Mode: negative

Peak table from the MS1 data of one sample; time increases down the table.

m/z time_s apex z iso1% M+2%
101.939 543 7.1e0 - - -
339.193 544 1.6e1 - - -
531.084 545 2.8e1 - - -
159.870 545 1.4e1 - - -
199.807 545 2.4e1 - - -
143.863 545 9.1e0 - - -
118.896 545 6.9e0 - - -
168.835 546 4.2e1 - - -
157.863 546 6.9e0 - - -
168.838 546 4.1e1 - - -
112.982 547 8.1e0 - - -
438.103 547 8.1e0 - - -
125.873 548 3.6e1 - - -
102.949 548 2.6e1 - - -
174.827 548 2.0e1 - - -
502.070 548 6.1e0 - - -
339.200 549 2.2e1 - - -
161.866 549 2.1e1 - - -
159.865 549 1.8e1 - - -
195.812 550 3.0e1 - - -
180.854 551 1.0e1 - - -
134.986 551 7.1e0 - - -
221.152 552 1.5e1 - - -
159.871 552 8.3e0 - - -
102.951 553 1.6e1 - - -
414.145 553 9.1e0 - - -
188.849 553 6.9e0 - - -
136.871 553 1.7e1 - - -
207.839 553 9.9e0 - - -
236.107 554 4.5e1 - - -
117.926 554 1.5e1 - - -
173.872 554 1.1e1 - - -
532.097 554 7.1e0 - - -
197.808 554 4.9e1 - - -
162.837 554 4.4e1 - - -
531.082 554 2.0e1 - - -
162.982 554 1.7e1 - - -
176.830 554 1.1e1 - - -
177.843 554 7.1e0 - - -
127.873 555 3.0e1 - - -
174.830 555 2.2e1 - - -
117.930 555 1.6e1 - - -
118.934 555 8.8e0 - - -
183.016 556 9.1e0 - - -
528.101 556 9.1e0 - - -
138.873 556 6.1e0 - - -
530.090 556 5.6e1 - - -
206.971 557 1.1e1 - - -
531.094 558 1.7e1 - - -
145.930 559 1.2e1 - - -
180.859 559 1.1e1 - - -
174.880 559 6.7e0 - - -
174.826 559 2.3e1 - - -
174.872 559 1.1e1 - - -
153.872 559 9.1e0 - - -
293.179 560 1.3e1 - - -
199.808 561 2.4e1 - - -
135.899 561 9.1e0 - - -
173.865 561 6.1e0 - - -
405.268 561 2.2e1 - - -
118.993 562 9.9e0 - - -
160.841 562 4.6e1 - - -
221.159 562 1.6e1 - - -
141.869 563 1.5e1 - - -
112.984 563 7.1e0 - - -
168.837 564 3.9e1 - - -
395.248 564 1.2e1 - - -
125.873 564 4.3e1 - - -
161.850 564 1.3e1 - - -
195.813 565 4.7e1 - - -
162.975 565 1.1e1 - - -
129.869 565 9.6e0 - - -
153.868 565 6.1e0 - - -
140.869 566 6.7e0 - - -
485.281 566 8.1e0 - - -
146.935 567 1.4e1 - - -
195.808 567 3.8e1 - - -
237.113 567 6.1e0 - - -
118.992 567 6.1e0 - - -
103.921 568 1.2e1 - - -
162.983 568 7.1e0 - - -
134.987 569 1.2e1 - - -
134.898 569 1.1e1 - - -
207.835 569 1.1e1 - - -
151.872 569 8.1e0 - - -
122.895 569 8.1e0 - - -
168.839 570 3.8e1 - - -
164.838 570 1.6e1 - - -
178.855 570 6.1e0 - - -
174.829 570 2.5e1 - - -
205.839 571 6.6e0 - - -
241.800 571 6.1e0 - - -
128.930 571 6.1e0 - - -
102.949 571 2.7e1 - - -
218.984 571 6.1e0 - - -
195.812 572 5.5e1 - - -
137.006 572 3.3e1 - - -
114.939 572 7.7e0 - - -
208.826 572 6.5e0 - - -
127.870 573 3.1e1 - - -
